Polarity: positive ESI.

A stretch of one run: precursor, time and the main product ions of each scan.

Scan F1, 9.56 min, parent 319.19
319.1896	100;
301.1793	43;
287.1636	35;
273.1844	24;
261.1482	27;
145.1012	24;
133.1008	26;
121.1012	25;
109.1010	26;
107.0855	25

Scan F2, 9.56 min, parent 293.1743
293.1740	58;
275.1641	42;
261.1483	100;
247.1686	26;
233.1533	68;
215.1429	31;
173.1326	28;
163.1119	25;
159.1170	26;
119.0853	27

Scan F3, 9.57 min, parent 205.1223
205.1220	100;
187.1114	31;
177.1272	9;
163.1117	14;
159.1168	44;
147.0806	14;
145.1010	23;
131.0854	20;
121.1011	11;
119.0853	10

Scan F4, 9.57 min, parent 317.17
317.1738	100;
299.2002	26;
299.1633	40;
271.1690	24;
257.1533	29;
135.0804	29;
133.1013	25;
119.0856	37;
107.0853	34;
105.0700	25

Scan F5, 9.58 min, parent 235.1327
235.1326	100;
217.1222	14;
189.1275	9;
179.0704	9;
175.1477	7;
175.1116	17;
161.0955	7;
147.1169	8;
133.1012	9;
119.0855	8

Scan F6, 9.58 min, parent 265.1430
265.1406	20;
247.1688	13;
233.1527	10;
233.1169	20;
205.1226	16;
191.1065	100;
173.0964	15;
163.1119	13;
145.1007	11;
131.0855	11

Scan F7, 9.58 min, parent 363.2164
363.2184	100;
345.2058	71;
331.1902	77;
313.1792	35;
285.1848	53;
171.1166	38;
149.0962	36;
133.1010	37;
119.0857	43;
107.0855	36

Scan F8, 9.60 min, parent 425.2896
193.1585	14;
159.1168	12;
155.0702	33;
151.1116	9;
121.1010	9;
109.1011	100;
109.0647	9;
95.0491	35;
93.0698	12;
81.0700	12

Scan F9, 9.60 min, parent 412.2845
412.2833	40;
394.2747	52;
204.1016	33;
159.1167	32;
121.1010	30;
119.0853	43;
112.0756	100;
96.0807	54;
95.0854	28;
93.0698	50

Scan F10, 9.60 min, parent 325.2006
293.1742	13;
269.1378	9;
265.1793	5;
237.1119	100;
219.1016	8;
209.1171	67;
191.1065	13;
181.0493	16;
153.0545	9;
111.0440	5

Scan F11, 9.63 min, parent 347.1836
347.1833	100;
329.1741	14;
315.1588	16;
171.1168	12;
157.1004	13;
135.0806	11;
133.1010	12;
119.0854	12;
107.0856	13;
81.0699	11

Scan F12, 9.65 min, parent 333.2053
333.2088	100;
315.1950	53;
301.1793	22;
297.1840	22;
287.2006	24;
185.0961	47;
159.1168	23;
135.0807	20;
107.0856	28;
91.0541	22

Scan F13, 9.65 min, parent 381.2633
147.1166	83;
145.0429	83;
133.1014	72;
129.0478	67;
119.0854	84;
107.0855	68;
105.0697	100;
95.0856	69;
93.0700	74;
81.0699	98

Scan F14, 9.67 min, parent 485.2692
485.2711	5;
405.2398	15;
285.2419	100;
213.0522	6;
177.0309	4;
139.0153	33;
109.1011	4;
95.0854	8;
85.1012	5;
81.0700	5

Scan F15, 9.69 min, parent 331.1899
331.1900	100;
313.1789	37;
299.1640	20;
285.1847	22;
271.1689	26;
267.1734	17;
253.1596	18;
171.1168	15;
135.0801	15;
119.0854	17

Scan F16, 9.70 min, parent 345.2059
345.2053	77;
327.1953	25;
259.1689	40;
187.1118	16;
175.1115	100;
157.1011	62;
151.1115	16;
121.1015	16;
119.0854	17;
107.0856	19

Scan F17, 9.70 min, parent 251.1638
251.1639	100;
233.1534	14;
219.1380	14;
209.1170	18;
205.1585	16;
195.1014	63;
191.1430	9;
173.1325	10;
159.1168	10;
139.0386	9

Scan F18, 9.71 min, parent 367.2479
181.0861	25;
161.0959	17;
133.1012	17;
119.0854	19;
109.1012	100;
107.0856	21;
95.0855	16;
93.0699	16;
83.0492	22;
81.0701	17

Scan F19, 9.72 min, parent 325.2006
325.2044	14;
307.1898	37;
293.1742	17;
279.1951	20;
269.1377	17;
265.1796	25;
237.1119	81;
209.1171	100;
191.1063	8;
163.1117	10

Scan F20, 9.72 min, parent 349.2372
349.2377	69;
257.1896	99;
239.1793	55;
233.1171	71;
229.1952	63;
215.1793	100;
159.1167	57;
145.1012	56;
131.0854	55;
81.0701	53

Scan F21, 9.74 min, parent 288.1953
288.1950	25;
232.1694	21;
218.1539	56;
200.1431	100;
172.1116	11;
164.1069	6;
162.1275	17;
146.0964	26;
125.0960	30;
106.0651	9

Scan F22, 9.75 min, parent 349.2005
349.1999	100;
331.1893	55;
317.1741	44;
159.1168	48;
145.1010	41;
133.1013	40;
119.0856	43;
109.1010	42;
107.0854	68;
95.0854	40

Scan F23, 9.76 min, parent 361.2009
361.1993	100;
343.1903	28;
329.1737	46;
171.1167	23;
159.1167	24;
157.1012	23;
145.1010	24;
119.0853	27;
95.0854	23;
93.0700	25

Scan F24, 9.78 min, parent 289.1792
289.1791	100;
271.1690	39;
243.1752	18;
229.1586	21;
229.1224	20;
189.1271	28;
171.1165	24;
151.1118	38;
133.1009	19;
119.0855	19

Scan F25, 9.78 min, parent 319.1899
319.1893	100;
301.1792	51;
287.1639	45;
259.1691	35;
159.1166	34;
157.1013	33;
145.1010	36;
121.1011	32;
119.0856	38;
81.0699	31

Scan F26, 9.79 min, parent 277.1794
277.1793	86;
235.1690	100;
179.1064	12

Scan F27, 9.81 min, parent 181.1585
181.1585	100;
163.1116	4;
139.1116	4;
125.0960	85;
125.0599	4;
121.1011	11;
111.0804	14;
107.0855	9;
97.0648	11;
93.0698	5

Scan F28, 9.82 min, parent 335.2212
335.2203	49;
317.2105	73;
159.1168	49;
145.1013	43;
121.1011	45;
109.1011	43;
107.0854	52;
95.0855	51;
93.0699	43;
85.1012	100

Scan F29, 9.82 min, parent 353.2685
317.2466	26;
299.2354	20;
287.2365	25;
185.1321	20;
173.1324	23;
161.1324	22;
159.1167	19;
109.1011	32;
105.0699	19;
85.1012	100

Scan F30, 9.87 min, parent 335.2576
287.2359	99;
173.1325	100;
159.1169	99;
157.1015	77;
145.1013	87;
133.1010	94;
119.0856	91;
109.1012	94;
107.0857	91;
95.0855	92

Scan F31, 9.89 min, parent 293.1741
293.1741	7;
265.1790	6;
237.1119	100;
219.1014	12;
209.1171	70;
195.1011	6;
191.1065	22;
181.0494	26;
153.0545	14;
111.0439	8

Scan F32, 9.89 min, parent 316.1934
316.1945	9;
270.1881	11;
232.1364	51;
215.1100	100;
186.1308	25;
169.1044	97;
150.0630	17;
149.0598	15;
135.1167	11;
127.0576	8

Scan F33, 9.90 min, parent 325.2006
293.1744	20;
275.1637	8;
237.1118	100;
219.1002	9;
209.1169	75;
191.1062	16;
181.0493	13;
153.0547	9;
145.1010	9;
133.1014	8

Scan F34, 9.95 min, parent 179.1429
179.1428	100;
161.1324	32;
123.0803	8;
121.1011	41;
119.0854	10;
109.1011	31;
109.0647	13;
107.0854	12;
95.0490	10;
85.0648	9

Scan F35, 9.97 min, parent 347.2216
347.2216	100;
329.2108	65;
303.1936	61;
163.1116	67;
159.1168	69;
121.1014	69;
119.0854	58;
107.0853	62;
95.0856	63;
93.0700	58

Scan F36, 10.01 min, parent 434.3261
434.3261	59;
416.3155	23;
398.3051	3;
112.1119	100

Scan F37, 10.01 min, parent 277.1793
277.1809	6;
259.1689	7;
221.1171	50;
203.1063	20;
165.0545	100;
147.0439	69

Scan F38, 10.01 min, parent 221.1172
221.1164	23;
203.1430	18;
203.1062	21;
189.0910	22;
175.1483	15;
165.0545	50;
161.0958	23;
147.0439	100;
133.1009	14;
119.0855	18

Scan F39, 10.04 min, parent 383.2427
167.1064	31;
149.0960	90;
139.1120	17;
123.0803	15;
121.1010	47;
119.0854	18;
107.0854	100;
105.0698	24;
95.0853	20;
93.0698	28

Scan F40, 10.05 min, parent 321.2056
321.2052	100;
263.1638	22;
231.1377	15;
219.1378	40;
191.1429	16;
189.1274	17;
165.0909	80;
155.1065	59;
113.0959	23;
99.0440	28

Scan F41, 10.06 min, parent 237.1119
237.1112	15;
209.1171	100;
191.1065	23;
181.1221	12;
181.0494	12;
163.1117	7;
153.0545	25;
125.0596	8;
111.0440	25;
83.0503	6

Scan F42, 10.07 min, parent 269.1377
237.1120	40;
219.1015	3;
209.1171	100;
191.1065	8;
181.1220	4;
181.0494	5;
163.1116	3;
153.0546	13;
115.0389	6;
111.0440	10

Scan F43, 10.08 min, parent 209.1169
209.1170	100;
191.1064	26;
181.1221	28;
163.1117	12;
153.0545	30;
149.0959	7;
125.0596	18;
111.0440	29;
109.0283	9;
83.0492	13

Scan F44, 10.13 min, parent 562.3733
562.3740	75;
178.1072	4;
132.1018	23;
104.1069	100;
86.0962	4;
81.0699	3

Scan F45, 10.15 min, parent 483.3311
465.3209	59;
447.3074	36;
143.0702	59;
135.1167	42;
125.0596	100;
121.1011	32;
109.1012	29;
95.0855	43;
83.0492	48;
81.0700	31

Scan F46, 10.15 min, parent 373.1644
373.1624	100;
355.1533	24;
345.1689	9;
211.0956	8;
193.0858	9;
191.0699	20;
181.0862	15;
165.0909	13;
163.0753	9;
153.0909	14

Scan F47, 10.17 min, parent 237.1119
237.1082	43;
219.1004	29;
209.1169	100;
191.1067	58;
181.0494	45;
177.1274	39;
163.1116	30;
153.0549	37;
121.1011	33;
111.0439	33

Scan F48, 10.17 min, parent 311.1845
279.1979	8;
255.1222	12;
237.1116	56;
209.1170	68;
141.1272	100;
125.0960	42;
123.1168	30;
107.0855	9;
95.0854	8;
81.0699	11

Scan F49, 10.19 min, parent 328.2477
279.1950	8;
175.0155	4;
171.1014	9;
153.0906	6;
141.1273	100;
125.0960	25;
123.1167	20;
107.0854	4;
95.0852	4;
81.0701	6

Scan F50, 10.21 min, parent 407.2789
193.1585	44;
159.1167	31;
151.1116	30;
135.1166	27;
121.1010	30;
109.1011	100;
95.0491	40;
93.0698	34;
83.0492	55;
81.0700	33

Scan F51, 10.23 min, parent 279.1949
279.1963	10;
247.1690	100;
229.1585	29;
219.1743	50;
211.1480	8;
201.1635	17;
189.1272	10;
187.1479	6;
159.1167	15;
145.1010	13

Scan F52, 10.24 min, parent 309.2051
259.1688	15;
253.1428	36;
221.1170	90;
193.1219	23;
175.1115	24;
133.1009	18;
121.1010	15;
115.0389	100;
85.0285	21;
81.0700	19

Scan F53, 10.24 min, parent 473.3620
473.3617	100;
277.1787	22;
159.1172	9;
121.1008	12;
119.0852	11;
109.1011	11;
107.0854	14;
95.0853	12;
93.0698	9;
81.0700	13

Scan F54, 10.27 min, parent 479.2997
479.3043	23;
193.1585	44;
159.1167	24;
145.1010	34;
123.1166	21;
109.1011	100;
107.0855	21;
93.0698	24;
83.0492	42;
81.0700	27

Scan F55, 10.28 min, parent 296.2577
279.2312	100;
261.2209	29;
233.2259	23;
153.1273	63;
135.1168	38;
121.1011	32;
109.1011	29;
95.0854	41;
83.0856	26;
81.0700	47

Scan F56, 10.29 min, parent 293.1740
275.2001	27;
261.1478	27;
237.1118	68;
219.1377	100;
209.1170	49;
181.0493	26;
121.0647	82;
95.0855	30;
93.0698	26;
81.0699	26

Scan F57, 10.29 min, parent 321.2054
321.2047	100;
303.1950	29;
289.1803	43;
219.1377	32;
133.1012	30;
109.1009	28;
107.0854	27;
97.0283	45;
95.0854	33;
93.0698	26

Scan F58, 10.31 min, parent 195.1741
195.1742	100;
139.1116	9;
125.0960	25;
121.1010	7;
111.0803	6;
107.0855	6;
97.0648	4;
95.0855	4;
93.0698	4;
81.0700	3

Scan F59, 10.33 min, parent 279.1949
279.1959	5;
247.1690	100;
219.1742	8;
205.1222	8;
201.1635	21;
191.1064	13;
163.1116	3;
159.1167	19;
145.1010	20;
131.0854	3

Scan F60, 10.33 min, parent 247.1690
247.1689	100;
229.1587	14;
201.1636	28;
191.1060	18;
187.1478	14;
173.1326	14;
159.1167	34;
145.1011	38;
124.0868	27;
89.0597	19
